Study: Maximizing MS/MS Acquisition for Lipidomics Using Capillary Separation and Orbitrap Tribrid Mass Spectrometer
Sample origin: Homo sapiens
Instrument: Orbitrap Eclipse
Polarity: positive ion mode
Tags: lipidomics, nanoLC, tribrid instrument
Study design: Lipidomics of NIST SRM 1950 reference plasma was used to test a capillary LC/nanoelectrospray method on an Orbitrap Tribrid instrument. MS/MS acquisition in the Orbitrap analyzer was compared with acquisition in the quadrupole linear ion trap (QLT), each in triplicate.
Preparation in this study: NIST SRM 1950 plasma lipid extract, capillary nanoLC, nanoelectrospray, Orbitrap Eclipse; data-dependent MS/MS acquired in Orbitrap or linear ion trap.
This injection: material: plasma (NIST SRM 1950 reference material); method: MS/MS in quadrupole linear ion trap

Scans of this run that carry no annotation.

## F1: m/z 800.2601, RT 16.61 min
95.101 <28> / 97.095 <20> / 109.002 <21> / 119.036 <43> / 123.124 <19> / 182.167 <27> /
261.206 <57> / 278.248 <79> / 279.196 <40> / 304.174 <94> / 322.219 <100> / 489.366 <19> /
659.347 <42> / 782.330 <28>

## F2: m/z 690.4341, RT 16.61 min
184.034 <100> / 212.172 <12> / 507.471 <8> / 631.386 <6> / 690.439 <12>

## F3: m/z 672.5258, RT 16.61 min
86.079 <15> / 87.059 <6> / 89.099 <9> / 132.985 <8> / 146.901 <11> / 149.097 <12> /
184.174 <55> / 270.299 <31> / 489.385 <12> / 490.361 <22> / 490.714 <15> / 491.366 <100> /
614.141 <10> / 615.354 <78>

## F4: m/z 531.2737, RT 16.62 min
104.143 <38> / 119.108 <100> / 133.056 <16> / 184.111 <40> / 185.076 <17> / 186.034 <11> /
470.299 <5> / 472.376 <7> / 513.324 <14>

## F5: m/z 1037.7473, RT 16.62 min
353.164 <14> / 707.540 <100> / 708.041 <9> / 721.528 <52>

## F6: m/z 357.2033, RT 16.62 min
57.003 <20> / 73.057 <77> / 81.084 <21> / 91.057 <76> / 93.052 <25> / 95.099 <22> /
97.112 <17> / 109.071 <18> / 135.128 <20> / 245.031 <54> / 265.211 <20> / 284.987 <28> /
286.973 <100> / 339.300 <52>

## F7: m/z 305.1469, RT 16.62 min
56.992 <17> / 69.021 <20> / 81.091 <21> / 109.041 <36> / 121.144 <18> / 123.102 <26> /
135.090 <29> / 149.098 <21> / 163.089 <21> / 163.966 <33> / 203.123 <22> / 249.162 <15> /
259.262 <100> / 287.218 <26>

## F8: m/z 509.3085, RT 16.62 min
184.128 <100> / 327.404 <5> / 492.401 <23>

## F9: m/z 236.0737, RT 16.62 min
56.035 <10> / 56.964 <39> / 58.045 <13> / 59.081 <4> / 76.981 <7> / 95.050 <43> /
104.078 <12> / 105.077 <8> / 133.113 <9> / 140.999 <43> / 179.022 <9> / 180.046 <35> /
218.030 <7> / 218.994 <100>

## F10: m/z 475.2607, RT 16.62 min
289.074 <11> / 307.073 <23> / 345.094 <36> / 363.110 <78> / 401.204 <41> / 419.260 <100>

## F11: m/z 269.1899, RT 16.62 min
54.966 <38> / 56.917 <26> / 71.003 <13> / 81.067 <17> / 83.062 <17> / 94.970 <20> /
97.065 <19> / 99.052 <100> / 109.055 <12> / 123.058 <11> / 135.162 <10> / 209.178 <12> /
213.094 <16> / 251.229 <17>

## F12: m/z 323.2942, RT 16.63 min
54.926 <29> / 56.959 <42> / 67.055 <42> / 68.964 <62> / 71.045 <29> / 80.952 <69> /
83.060 <72> / 95.084 <100> / 97.086 <62> / 109.088 <80> / 111.103 <34> / 123.054 <47> /
137.142 <28> / 305.050 <30>

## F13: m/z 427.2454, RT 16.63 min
57.038 <10> / 71.085 <15> / 139.117 <29> / 185.088 <27> / 203.057 <100>

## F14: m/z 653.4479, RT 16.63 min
184.102 <100> / 185.130 <49> / 186.054 <39> / 187.099 <7> / 653.449 <29>

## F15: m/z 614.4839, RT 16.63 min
71.076 <6> / 85.088 <7> / 88.990 <62> / 133.113 <71> / 146.883 <6> / 177.048 <30> /
270.298 <48> / 271.310 <43> / 272.340 <14> / 357.025 <5> / 415.317 <29> / 489.192 <8> /
489.509 <5> / 490.421 <100>

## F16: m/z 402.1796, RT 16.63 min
99.108 <11> / 100.109 <4> / 143.040 <21> / 171.107 <100> / 199.153 <33> / 221.142 <4> /
222.156 <6> / 224.948 <8> / 226.046 <10> / 239.159 <5> / 239.989 <8> / 296.154 <6> /
347.000 <5>

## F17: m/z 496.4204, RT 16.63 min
184.071 <100> / 478.389 <16>

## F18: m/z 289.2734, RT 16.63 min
56.903 <87> / 71.070 <39> / 85.071 <42> / 89.064 <30> / 95.059 <26> / 99.097 <37> /
106.982 <28> / 109.001 <28> / 115.042 <29> / 121.146 <31> / 165.035 <27> / 191.131 <55> /
243.198 <30> / 271.131 <100>

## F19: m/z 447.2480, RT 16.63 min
56.961 <11> / 71.044 <11> / 73.044 <6> / 85.061 <11> / 91.021 <5> / 99.055 <6> /
149.025 <100> / 167.012 <11> / 298.276 <6> / 299.295 <44> / 358.993 <7> / 359.945 <4> /
360.998 <20> / 429.303 <9>

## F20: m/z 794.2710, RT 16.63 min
74.068 <37> / 80.954 <59> / 95.067 <56> / 104.133 <32> / 109.136 <21> / 140.038 <28> /
154.055 <20> / 184.100 <100> / 210.092 <28> / 270.148 <21> / 280.278 <33> / 451.189 <28> /
490.057 <25> / 776.375 <32>

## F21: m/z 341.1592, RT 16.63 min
69.034 <43> / 73.044 <86> / 81.014 <61> / 83.063 <54> / 91.068 <87> / 95.116 <86> /
97.091 <54> / 99.017 <100> / 121.092 <53> / 135.105 <48> / 149.052 <40> / 247.225 <56> /
323.257 <44> / 324.951 <37>

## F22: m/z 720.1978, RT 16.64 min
97.100 <6> / 98.119 <5> / 112.111 <11> / 126.104 <20> / 140.126 <23> / 154.122 <8> /
179.090 <7> / 196.166 <100> / 198.182 <42> / 206.190 <11> / 224.148 <21> / 242.200 <84>

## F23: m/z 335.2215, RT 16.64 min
57.017 <10> / 71.100 <8> / 149.029 <100> / 150.034 <72>

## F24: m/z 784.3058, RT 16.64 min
71.039 <4> / 81.067 <9> / 95.115 <8> / 97.081 <4> / 109.140 <7> / 123.076 <7> /
141.114 <6> / 184.088 <26> / 263.267 <5> / 267.258 <11> / 292.196 <4> / 310.303 <100>

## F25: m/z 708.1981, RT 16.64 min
69.006 <5> / 74.007 <5> / 83.098 <11> / 86.077 <11> / 95.082 <8> / 126.129 <6> /
182.186 <5> / 184.059 <26> / 305.295 <7> / 340.344 <6> / 365.259 <92> / 366.259 <100> /
490.082 <16>

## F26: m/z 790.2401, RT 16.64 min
109.011 <5> / 134.943 <4> / 184.012 <6> / 223.209 <7> / 250.174 <8> / 251.237 <5> /
266.162 <100> / 268.277 <66> / 276.270 <11> / 294.242 <71>

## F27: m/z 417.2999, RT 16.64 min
56.962 <16> / 69.038 <37> / 71.021 <21> / 74.031 <21> / 75.008 <8> / 83.092 <20> /
85.105 <15> / 119.019 <70> / 120.017 <42> / 121.087 <12> / 123.136 <8> / 148.984 <100> /
247.213 <8> / 399.297 <7>

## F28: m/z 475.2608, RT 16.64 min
117.020 <22> / 149.021 <12> / 167.110 <9> / 221.056 <14> / 225.107 <17> / 239.026 <18> /
295.052 <14> / 299.020 <18> / 339.286 <19> / 364.171 <16> / 369.115 <13> / 381.355 <100> /
402.211 <10> / 420.222 <24>

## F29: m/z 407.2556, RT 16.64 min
57.002 <13> / 71.074 <15> / 81.042 <16> / 85.020 <11> / 95.016 <22> / 109.066 <14> /
123.090 <20> / 127.003 <81> / 148.995 <11> / 164.959 <100> / 183.025 <17> / 347.118 <10> /
351.134 <41> / 389.164 <17>

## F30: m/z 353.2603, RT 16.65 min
56.986 <4> / 68.979 <7> / 83.058 <4> / 109.120 <7> / 111.112 <4> / 123.127 <5> /
241.122 <14> / 297.144 <100>

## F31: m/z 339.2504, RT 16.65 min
54.984 <5> / 56.955 <12> / 68.977 <13> / 71.025 <4> / 81.042 <8> / 95.122 <11> /
97.116 <10> / 109.128 <6> / 121.140 <8> / 147.000 <5> / 175.081 <8> / 227.094 <5> /
283.207 <100>

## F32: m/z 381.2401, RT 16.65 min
54.994 <44> / 57.002 <38> / 66.979 <49> / 69.066 <90> / 81.054 <87> / 83.040 <100> /
97.111 <85> / 109.132 <72> / 111.126 <39> / 121.140 <55> / 135.075 <57> / 149.091 <37> /
265.174 <64> / 325.155 <46>

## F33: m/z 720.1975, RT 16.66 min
112.100 <14> / 126.116 <25> / 140.146 <33> / 141.059 <14> / 184.114 <15> / 196.182 <100> /
197.173 <96> / 198.126 <32> / 199.093 <45> / 207.133 <15> / 224.201 <17> / 225.130 <20> /
242.151 <74> / 243.119 <86>

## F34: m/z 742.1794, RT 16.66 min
184.206 <37> / 341.122 <100> / 343.238 <31> / 411.808 <72> / 453.692 <30> / 468.896 <50> /
495.660 <46> / 510.783 <94> / 511.230 <29> / 537.839 <46> / 538.148 <41> / 619.932 <96> /
658.931 <28> / 659.277 <30>

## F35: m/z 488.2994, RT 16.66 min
61.930 <7> / 74.107 <7> / 88.081 <7> / 119.083 <7> / 135.075 <4> / 136.955 <5> /
153.055 <7> / 203.068 <25> / 316.317 <7> / 345.359 <6> / 347.364 <100> / 470.307 <4>

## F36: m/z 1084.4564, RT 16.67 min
104.009 <19> / 239.139 <13> / 299.798 <13> / 302.342 <16> / 365.163 <22> / 449.017 <17> /
462.956 <16> / 482.230 <22> / 505.969 <17> / 627.177 <15> / 654.183 <13> / 742.120 <100> /
742.468 <40> / 751.957 <13>

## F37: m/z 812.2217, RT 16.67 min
104.129 <9> / 107.102 <6> / 184.072 <59> / 285.062 <6> / 306.152 <5> / 327.298 <9> /
334.062 <5> / 387.159 <20> / 387.472 <10> / 388.340 <24> / 512.043 <6> / 544.983 <10> /
752.446 <11> / 812.223 <100>

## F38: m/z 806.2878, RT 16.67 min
88.089 <6> / 104.074 <14> / 105.068 <6> / 184.041 <100> / 210.074 <8> / 325.219 <18> /
366.108 <11> / 394.056 <5> / 471.264 <7> / 623.508 <5> / 685.787 <6> / 717.202 <10> /
722.104 <9> / 788.384 <98>

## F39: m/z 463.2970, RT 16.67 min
72.987 <10> / 109.083 <8> / 122.992 <10> / 149.058 <9> / 202.139 <9> / 333.182 <20> /
341.943 <16> / 351.189 <61> / 359.032 <25> / 359.940 <53> / 389.252 <100> / 407.296 <84> /
430.130 <25> / 445.358 <41>

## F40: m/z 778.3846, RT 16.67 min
69.013 <17> / 88.089 <15> / 98.040 <12> / 137.148 <7> / 142.027 <93> / 154.127 <88> /
156.097 <10> / 182.062 <43> / 184.038 <17> / 200.130 <100> / 238.217 <11> / 264.249 <10> /
581.179 <11> / 637.293 <11>

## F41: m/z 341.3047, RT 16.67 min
57.068 <80> / 69.008 <73> / 71.062 <51> / 73.011 <57> / 83.054 <60> / 95.101 <96> /
99.099 <100> / 109.118 <58> / 121.066 <82> / 122.026 <52> / 136.073 <50> / 150.055 <49> /
248.215 <85> / 266.240 <75>

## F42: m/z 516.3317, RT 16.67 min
74.006 <7> / 83.112 <5> / 85.116 <9> / 88.055 <7> / 89.052 <8> / 102.107 <100> /
104.114 <8> / 119.079 <25> / 216.149 <6> / 259.903 <5> / 268.284 <17> / 339.155 <14> /
457.170 <11> / 498.479 <16>

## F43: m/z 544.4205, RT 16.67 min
86.050 <11> / 89.075 <10> / 104.083 <100> / 133.100 <10> / 146.929 <5> / 165.015 <5> /
184.110 <86> / 299.126 <8> / 333.277 <7> / 339.285 <5> / 359.193 <9> / 397.305 <37> /
485.317 <61> / 526.355 <14>

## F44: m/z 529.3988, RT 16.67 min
184.080 <100> / 511.449 <19>

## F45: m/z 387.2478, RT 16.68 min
105.062 <20> / 327.253 <100>

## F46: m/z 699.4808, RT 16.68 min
149.018 <20> / 184.100 <19> / 221.046 <23> / 222.090 <16> / 225.074 <34> / 239.054 <49> /
240.041 <31> / 295.088 <20> / 296.140 <19> / 299.089 <30> / 299.973 <18> / 357.242 <58> /
365.249 <100> / 516.306 <16>

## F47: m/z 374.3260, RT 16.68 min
56.969 <82> / 71.008 <50> / 73.050 <100> / 73.949 <78> / 85.027 <51> / 91.015 <58> /
102.095 <55> / 123.124 <79> / 213.083 <76> / 247.285 <57> / 265.123 <83> / 286.936 <48> /
287.976 <76> / 358.081 <74>

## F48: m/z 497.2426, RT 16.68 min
104.109 <68> / 105.107 <19> / 184.103 <100> / 185.075 <28> / 479.336 <20>

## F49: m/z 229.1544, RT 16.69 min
54.916 <12> / 57.003 <10> / 69.031 <25> / 83.098 <9> / 88.080 <10> / 95.052 <11> /
100.058 <100> / 105.036 <9> / 107.975 <13> / 109.119 <8> / 114.038 <17> / 115.041 <11> /
150.998 <11> / 186.971 <6>

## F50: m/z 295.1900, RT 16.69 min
57.027 <15> / 69.047 <4> / 73.002 <20> / 81.010 <4> / 91.080 <23> / 95.047 <6> /
123.116 <4> / 225.040 <100> / 226.952 <14> / 277.195 <5> / 295.193 <24>

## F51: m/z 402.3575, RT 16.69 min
59.992 <35> / 90.971 <4> / 99.008 <100> / 149.049 <9> / 166.927 <9> / 221.060 <16> /
224.987 <41> / 239.010 <22> / 248.231 <5> / 266.155 <10> / 295.147 <22> / 298.945 <12> /
313.069 <10> / 324.309 <4>

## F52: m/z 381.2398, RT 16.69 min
57.019 <55> / 66.946 <34> / 69.042 <88> / 81.058 <67> / 83.036 <81> / 84.051 <30> /
95.016 <100> / 96.058 <34> / 97.027 <61> / 109.071 <71> / 110.056 <37> / 121.044 <34> /
266.236 <58> / 326.088 <37>

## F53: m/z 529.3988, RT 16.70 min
104.104 <92> / 105.146 <18> / 184.025 <100> / 185.004 <26> / 471.314 <51> / 512.379 <24>

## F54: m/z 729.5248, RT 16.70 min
104.960 <11> / 184.080 <10> / 327.185 <56> / 328.252 <46> / 387.280 <99> / 388.261 <100>

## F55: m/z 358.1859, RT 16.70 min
99.001 <100> / 225.052 <6> / 269.131 <15>

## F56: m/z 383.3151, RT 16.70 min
56.948 <18> / 69.005 <20> / 81.086 <17> / 83.039 <21> / 91.111 <9> / 95.134 <26> /
97.108 <20> / 101.064 <100> / 109.097 <17> / 111.088 <10> / 121.125 <13> / 135.072 <12> /
265.193 <18> / 323.382 <85>

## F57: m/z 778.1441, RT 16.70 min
68.999 <9> / 88.066 <17> / 98.060 <7> / 109.122 <6> / 126.133 <6> / 142.011 <100> /
154.076 <46> / 182.089 <18> / 184.051 <17> / 200.043 <31> / 264.185 <6> / 581.259 <16> /
637.305 <9>

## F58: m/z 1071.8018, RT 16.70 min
104.045 <47> / 132.952 <14> / 165.051 <36> / 197.137 <17> / 277.053 <40> / 327.297 <28> /
387.260 <100> / 470.523 <22> / 517.173 <17> / 645.700 <16> / 695.203 <24> / 703.592 <14> /
707.514 <22> / 856.635 <20>

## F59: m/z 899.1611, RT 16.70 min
356.803 <100> / 384.840 <26> / 398.944 <14> / 426.653 <15> / 522.877 <18> / 534.865 <20> /
596.959 <19> / 599.046 <41> / 617.079 <28> / 619.035 <19> / 645.046 <23> / 659.049 <31> /
687.111 <15> / 701.015 <21>

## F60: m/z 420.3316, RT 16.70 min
67.005 <44> / 107.072 <45> / 109.118 <80> / 121.066 <49> / 127.104 <100> / 131.045 <59> /
132.997 <53> / 145.109 <69> / 149.045 <65> / 171.078 <67> / 172.084 <45> / 173.106 <79> /
201.138 <45> / 313.274 <65>
